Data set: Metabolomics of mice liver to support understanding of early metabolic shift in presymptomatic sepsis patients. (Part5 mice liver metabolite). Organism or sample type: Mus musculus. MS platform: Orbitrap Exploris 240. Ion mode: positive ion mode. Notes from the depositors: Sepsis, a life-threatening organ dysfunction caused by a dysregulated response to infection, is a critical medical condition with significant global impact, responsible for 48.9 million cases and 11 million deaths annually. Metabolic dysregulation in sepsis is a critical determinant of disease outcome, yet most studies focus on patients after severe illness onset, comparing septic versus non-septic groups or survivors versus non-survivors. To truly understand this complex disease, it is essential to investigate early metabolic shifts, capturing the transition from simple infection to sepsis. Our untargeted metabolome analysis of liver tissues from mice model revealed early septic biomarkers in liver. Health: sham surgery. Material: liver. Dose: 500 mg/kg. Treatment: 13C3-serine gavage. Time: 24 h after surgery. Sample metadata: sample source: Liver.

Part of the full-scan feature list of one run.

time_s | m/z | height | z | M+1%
15 | 132.958 | 2.1e6 | 1 | 2
15 | 117.959 | 2.0e6 | 1 | 1
53 | 117.959 | 1.6e6 | - | -
55 | 203.223 | 8.1e7 | 1 | 11
55 | 129.139 | 8.5e6 | 1 | 7
55 | 305.148 | 2.9e6 | 1 | 9
55 | 303.148 | 2.5e6 | 1 | 12
55 | 265.145 | 1.4e6 | 1 | 10
55 | 293.119 | 1.3e6 | 1 | 12
55 | 204.220 | 1.2e6 | 1 | 12
57 | 146.165 | 3.0e7 | 1 | 7
57 | 72.081 | 2.1e6 | 1 | 4
58 | 117.959 | 1.4e6 | - | -
61 | 119.019 | 2.0e6 | 1 | 2
61 | 84.960 | 1.9e6 | - | -
64 | 133.097 | 4.1e6 | 1 | 5
64 | 116.071 | 3.6e6 | 1 | 6
64 | 207.051 | 3.4e6 | - | -
64 | 130.086 | 2.2e6 | 1 | 7
64 | 169.095 | 1.9e6 | - | -
64 | 298.187 | 1.3e6 | 1 | 15
65 | 223.025 | 3.7e6 | - | -
65 | 258.899 | 1.9e6 | - | -
65 | 190.912 | 1.6e6 | - | -
65 | 174.896 | 1.4e6 | - | -
66 | 219.027 | 1.3e6 | - | -
67 | 106.050 | 3.9e6 | 1 | 5
67 | 213.098 | 2.7e6 | 1 | 7
67 | 218.150 | 2.1e6 | - | -
67 | 161.128 | 1.3e6 | - | -
68 | 156.077 | 4.2e7 | 1 | 6
68 | 126.022 | 2.2e7 | 1 | 2
68 | 110.071 | 1.1e7 | 1 | 6
68 | 189.160 | 3.5e6 | 1 | 9
68 | 170.092 | 2.3e6 | - | -
68 | 134.045 | 1.7e6 | 1 | 7
68 | 133.061 | 1.5e6 | - | -
68 | 184.073 | 1.2e8 | 1 | 6
68 | 222.029 | 1.4e6 | 1 | 4
70 | 90.055 | 9.3e6 | 1 | 5
70 | 272.089 | 4.4e6 | 1 | 10
70 | 175.144 | 3.0e6 | 1 | 10
71 | 147.076 | 2.0e7 | 1 | 6
71 | 130.050 | 1.2e7 | 1 | 6
72 | 102.091 | 2.6e6 | 1 | 6
72 | 227.114 | 1.9e6 | 1 | 10
72 | 120.102 | 5.4e7 | 1 | 6
72 | 296.066 | 4.3e6 | 1 | 11
73 | 258.110 | 2.7e8 | 1 | 11
73 | 175.119 | 1.2e7 | 1 | 8
73 | 192.123 | 7.6e6 | 1 | 9
73 | 280.092 | 4.7e6 | 1 | 12
73 | 157.170 | 1.9e6 | 1 | 12
73 | 515.213 | 1.6e6 | - | -
73 | 102.055 | 1.5e6 | 1 | 4
74 | 148.060 | 1.1e7 | 1 | 7
74 | 198.097 | 8.7e6 | 1 | 14
74 | 198.124 | 8.6e6 | 1 | 8
74 | 180.087 | 4.9e6 | 1 | 13
74 | 170.092 | 3.7e6 | - | -
74 | 261.120 | 2.1e6 | - | -
74 | 145.050 | 1.4e6 | - | -
74 | 284.107 | 1.4e6 | - | -
74 | 85.028 | 1.3e6 | 1 | 9
74 | 262.151 | 2.2e6 | - | -
74 | 232.140 | 2.0e6 | - | -
74 | 234.108 | 1.4e6 | - | -
75 | 203.053 | 1.1e7 | 1 | 13
75 | 219.027 | 3.1e6 | 1 | 16
75 | 383.116 | 2.2e6 | 1 | 26
75 | 160.097 | 1.9e6 | - | -
76 | 104.107 | 1.7e8 | 1 | 6
77 | 118.086 | 2.6e8 | 1 | 6
77 | 235.165 | 2.7e7 | 1 | 11
77 | 221.186 | 2.0e7 | 1 | 11
77 | 257.147 | 2.1e6 | - | -
77 | 202.078 | 2.0e6 | - | -
78 | 105.110 | 2.5e6 | - | -
79 | 246.156 | 3.9e6 | 1 | 9
79 | 173.042 | 1.7e6 | 1 | 8
80 | 198.089 | 1.4e7 | 1 | 6
80 | 246.181 | 1.8e7 | 1 | 11
80 | 204.087 | 3.9e6 | 1 | 11
80 | 113.000 | 2.9e6 | - | -
80 | 187.037 | 2.8e6 | - | -
80 | 244.079 | 2.1e6 | 1 | 11
80 | 126.055 | 1.7e6 | - | -
80 | 218.114 | 1.2e6 | - | -
82 | 104.071 | 6.5e6 | - | -
82 | 87.044 | 3.5e6 | - | -
82 | 86.060 | 1.9e6 | - | -
82 | 115.037 | 2.4e6 | - | -
82 | 192.979 | 1.6e6 | - | -
83 | 171.169 | 2.6e8 | 1 | 8
84 | 162.112 | 3.4e8 | 1 | 8
84 | 103.039 | 7.7e6 | 1 | 4
84 | 170.163 | 2.9e6 | - | -
84 | 202.078 | 1.9e6 | 1 | 9
84 | 102.091 | 1.7e6 | - | -
84 | 332.274 | 1.4e6 | - | -
